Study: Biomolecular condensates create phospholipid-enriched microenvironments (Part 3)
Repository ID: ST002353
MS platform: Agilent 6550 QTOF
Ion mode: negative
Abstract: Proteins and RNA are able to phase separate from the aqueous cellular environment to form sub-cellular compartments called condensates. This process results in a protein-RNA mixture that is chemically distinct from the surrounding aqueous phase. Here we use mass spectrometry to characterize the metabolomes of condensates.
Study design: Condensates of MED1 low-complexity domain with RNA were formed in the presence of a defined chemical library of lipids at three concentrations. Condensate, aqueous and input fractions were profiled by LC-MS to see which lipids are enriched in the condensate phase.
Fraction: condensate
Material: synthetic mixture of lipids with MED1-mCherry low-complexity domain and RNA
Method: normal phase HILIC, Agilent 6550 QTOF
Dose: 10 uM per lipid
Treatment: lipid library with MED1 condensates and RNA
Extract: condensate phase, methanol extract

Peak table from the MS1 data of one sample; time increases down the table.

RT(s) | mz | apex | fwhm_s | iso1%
39 | 950.157 | 3.2e4 | 12 | -
40 | 138.020 | 4.8e4 | 16 | -
40 | 352.217 | 4.1e4 | 14 | -
40 | 143.108 | 3.4e4 | 14 | -
40 | 159.066 | 3.1e4 | 14 | -
40 | 319.114 | 2.9e4 | 14 | -
40 | 259.003 | 2.8e4 | 9 | -
41 | 448.031 | 4.0e4 | 14 | -
41 | 220.989 | 3.5e4 | 14 | -
41 | 154.948 | 3.3e4 | 13 | -
41 | 142.996 | 3.0e4 | 12 | -
41 | 307.078 | 3.0e4 | 11 | -
41 | 39.004 | 2.9e4 | 14 | -
42 | 215.067 | 4.2e4 | 15 | -
42 | 157.123 | 3.9e4 | 14 | -
42 | 100.004 | 3.6e4 | 14 | -
42 | 919.227 | 3.5e4 | 12 | -
43 | 389.015 | 5.3e4 | 10 | -
43 | 290.099 | 5.2e4 | 15 | -
43 | 171.139 | 3.6e4 | 15 | -
43 | 276.998 | 3.2e4 | 7 | -
44 | 88.004 | 5.6e4 | 16 | -
44 | 123.545 | 5.2e4 | 15 | -
45 | 138.985 | 4.8e4 | 15 | -
45 | 72.993 | 4.8e4 | 16 | -
45 | 195.906 | 2.9e4 | 13 | -
46 | 135.971 | 3.2e4 | 14 | -
46 | 326.992 | 3.2e4 | 16 | -
47 | 352.046 | 4.0e4 | 9 | -
47 | 272.064 | 3.4e4 | 12 | -
48 | 241.108 | 5.2e4 | 15 | -
48 | 473.032 | 4.9e4 | 14 | -
48 | 143.082 | 4.0e4 | 14 | -
48 | 244.989 | 3.1e4 | 14 | -
51 | 390.039 | 3.8e4 | 4 | -
52 | 277.955 | 4.7e4 | 8 | -
52 | 613.301 | 4.6e4 | 8 | -
53 | 571.253 | 3.9e4 | 5 | -
54 | 728.047 | 4.9e4 | 9 | -
54 | 643.950 | 4.5e4 | 7 | -
54 | 314.938 | 4.4e4 | 10 | -
54 | 556.064 | 3.7e4 | 8 | -
55 | 529.071 | 3.8e4 | 10 | -
55 | 683.124 | 3.3e4 | 13 | -
60 | 260.960 | 4.7e4 | 16 | -
60 | 199.881 | 4.6e4 | 13 | -
60 | 418.974 | 3.4e4 | 13 | -
62 | 57.975 | 3.9e4 | 19 | -
62 | 462.963 | 2.9e4 | 13 | -
63 | 279.970 | 5.1e4 | 18 | -
63 | 591.338 | 4.4e4 | 15 | -
64 | 251.995 | 5.0e4 | 15 | -
64 | 367.010 | 4.5e4 | 27 | -
64 | 244.978 | 4.3e4 | 16 | -
64 | 605.354 | 3.6e4 | 16 | -
65 | 381.024 | 5.2e4 | 26 | -
65 | 577.323 | 4.0e4 | 15 | -
65 | 351.010 | 2.5e4 | 15 | -
66 | 212.981 | 4.8e4 | 25 | -
66 | 353.211 | 3.8e4 | 19 | -
66 | 390.039 | 3.8e4 | 16 | -
66 | 231.993 | 3.5e4 | 16 | -
66 | 261.961 | 3.4e4 | 17 | -
66 | 379.016 | 2.7e4 | 14 | -
68 | 314.170 | 3.1e4 | 17 | -
68 | 679.406 | 3.1e4 | 14 | -
69 | 323.169 | 4.4e4 | 26 | -
69 | 227.997 | 3.4e4 | 16 | -
69 | 418.213 | 3.0e4 | 18 | -
69 | 245.985 | 2.8e4 | 20 | -
70 | 233.972 | 4.9e4 | 17 | -
70 | 278.985 | 4.7e4 | 9 | -
70 | 328.185 | 3.2e4 | 15 | -
70 | 337.185 | 2.9e4 | 14 | -
70 | 591.245 | 2.1e4 | 12 | -
71 | 363.966 | 2.8e4 | 13 | -
71 | 282.041 | 2.5e4 | 8 | -
71 | 383.013 | 2.2e4 | 10 | -
71 | 667.394 | 1.7e4 | 13 | -
72 | 327.033 | 4.6e4 | 12 | -
72 | 264.974 | 4.1e4 | 12 | -
72 | 215.997 | 3.1e4 | 29 | -
72 | 298.035 | 2.2e4 | 11 | -
72 | 485.143 | 1.9e4 | 6 | -
72 | 340.045 | 1.7e4 | 5 | -
73 | 162.989 | 4.5e4 | 22 | -
73 | 379.216 | 3.5e4 | 6 | -
73 | 417.072 | 3.3e4 | 10 | -
73 | 380.987 | 2.7e4 | 6 | -
73 | 225.983 | 2.6e4 | 11 | -
73 | 283.137 | 2.4e4 | 21 | -
73 | 1035.995 | 1.7e4 | 18 | -
74 | 126.953 | 4.9e4 | 19 | -
74 | 673.356 | 3.3e4 | 11 | 36
74 | 295.137 | 2.8e4 | 22 | -
74 | 397.009 | 2.4e4 | 13 | -
74 | 152.987 | 1.8e4 | 19 | -
74 | 531.165 | 1.6e4 | 5 | -
74 | 499.146 | 1.6e4 | 6 | -
74 | 553.146 | 1.4e4 | 8 | -
74 | 639.258 | 1.2e4 | 4 | -
74 | 483.999 | 1.1e4 | 13 | -
75 | 409.014 | 5.5e4 | 5 | 28
75 | 395.004 | 5.4e4 | 17 | -
75 | 331.995 | 4.3e4 | 21 | -
75 | 659.340 | 3.6e4 | 13 | 42
75 | 645.323 | 3.1e4 | 13 | 43
75 | 423.001 | 2.3e4 | 5 | -
75 | 181.993 | 2.1e4 | 14 | -
75 | 351.186 | 2.1e4 | 5 | -
75 | 382.019 | 1.6e4 | 7 | -
75 | 215.033 | 1.5e4 | 13 | -
75 | 468.001 | 1.1e4 | 14 | -
75 | 324.173 | 1.1e4 | 8 | -
76 | 231.029 | 2.1e4 | 7 | -
76 | 226.986 | 1.4e4 | 7 | -
76 | 318.989 | 1.4e4 | 11 | -
76 | 1166.229 | 1.2e4 | 4 | -
76 | 268.989 | 9.0e3 | 7 | -
76 | 398.017 | 8.8e3 | 9 | -
77 | 462.228 | 3.6e4 | 7 | -
77 | 1038.205 | 3.5e4 | 5 | -
77 | 765.363 | 2.4e4 | 7 | 41
77 | 982.991 | 2.4e4 | 24 | -
77 | 1102.217 | 1.9e4 | 5 | -
77 | 292.990 | 1.9e4 | 8 | -
77 | 441.202 | 1.8e4 | 6 | -
77 | 294.985 | 1.6e4 | 22 | -
77 | 425.012 | 1.4e4 | 19 | -
77 | 450.037 | 1.3e4 | 9 | -
77 | 1026.196 | 1.3e4 | 4 | -
77 | 727.299 | 1.2e4 | 4 | -
77 | 226.980 | 1.1e4 | 8 | -
77 | 367.191 | 1.1e4 | 6 | -
77 | 368.183 | 1.0e4 | 12 | -
77 | 324.016 | 8.7e3 | 7 | -
78 | 974.193 | 5.5e4 | 6 | 32
78 | 737.330 | 4.4e4 | 7 | 34
78 | 720.370 | 2.1e4 | 5 | -
78 | 984.148 | 2.0e4 | 6 | -
78 | 970.135 | 2.0e4 | 5 | -
78 | 962.327 | 1.9e4 | 9 | -
78 | 998.163 | 1.6e4 | 5 | -
78 | 783.330 | 1.5e4 | 6 | -
78 | 356.175 | 1.4e4 | 5 | -
78 | 1012.180 | 1.4e4 | 4 | -
78 | 762.472 | 1.1e4 | 4 | -
78 | 841.404 | 1.0e4 | 4 | -
78 | 741.451 | 9.7e3 | 4 | -
78 | 277.144 | 9.2e3 | 5 | -
79 | 757.313 | 4.2e4 | 8 | 35
79 | 1181.512 | 3.7e4 | 7 | 83
79 | 1223.558 | 3.6e4 | 7 | 78
79 | 785.344 | 3.4e4 | 7 | 35
79 | 955.988 | 3.4e4 | 5 | -
79 | 724.974 | 2.3e4 | 6 | -
79 | 813.375 | 2.1e4 | 7 | -
79 | 956.118 | 2.1e4 | 6 | -
79 | 942.100 | 2.0e4 | 6 | -
79 | 799.325 | 1.9e4 | 8 | -
79 | 928.084 | 1.8e4 | 6 | -
79 | 1091.366 | 1.8e4 | 8 | 67
79 | 827.356 | 1.6e4 | 6 | -
79 | 755.301 | 1.5e4 | 6 | -
79 | 1014.080 | 1.5e4 | 6 | -
79 | 824.168 | 1.3e4 | 5 | -
79 | 529.368 | 1.3e4 | 4 | -
79 | 1103.347 | 1.2e4 | 6 | -
79 | 1089.332 | 1.2e4 | 6 | -
79 | 598.395 | 1.0e4 | 4 | -
79 | 914.069 | 9.5e3 | 4 | -
79 | 855.389 | 9.4e3 | 4 | -
80 | 958.056 | 5.2e4 | 6 | 30
80 | 729.282 | 3.3e4 | 6 | 37
80 | 654.131 | 3.1e4 | 7 | 45
80 | 789.443 | 2.4e4 | 7 | 54
80 | 597.178 | 2.3e4 | 8 | -
80 | 701.253 | 2.3e4 | 4 | -
80 | 640.442 | 2.3e4 | 4 | -
80 | 771.293 | 1.9e4 | 7 | -
80 | 805.438 | 1.7e4 | 7 | 58
80 | 570.364 | 1.7e4 | 7 | -
80 | 552.182 | 1.7e4 | 5 | -
80 | 507.368 | 1.7e4 | 7 | -
80 | 760.155 | 1.4e4 | 4 | -
80 | 673.219 | 1.2e4 | 5 | -
80 | 554.334 | 1.2e4 | 4 | -
80 | 801.338 | 1.0e4 | 6 | -
81 | 783.995 | 3.1e4 | 6 | -
81 | 642.343 | 2.7e4 | 7 | 42
81 | 696.142 | 1.9e4 | 5 | -
81 | 785.480 | 1.6e4 | 9 | -
81 | 959.594 | 1.5e4 | 6 | 66
81 | 592.312 | 1.4e4 | 8 | -
81 | 632.129 | 1.3e4 | 4 | -
81 | 799.497 | 1.1e4 | 4 | -
81 | 773.307 | 1.1e4 | 6 | -
81 | 569.151 | 9.3e3 | 6 | -
81 | 279.985 | 9.3e3 | 7 | -
81 | 626.463 | 9.1e3 | 4 | -
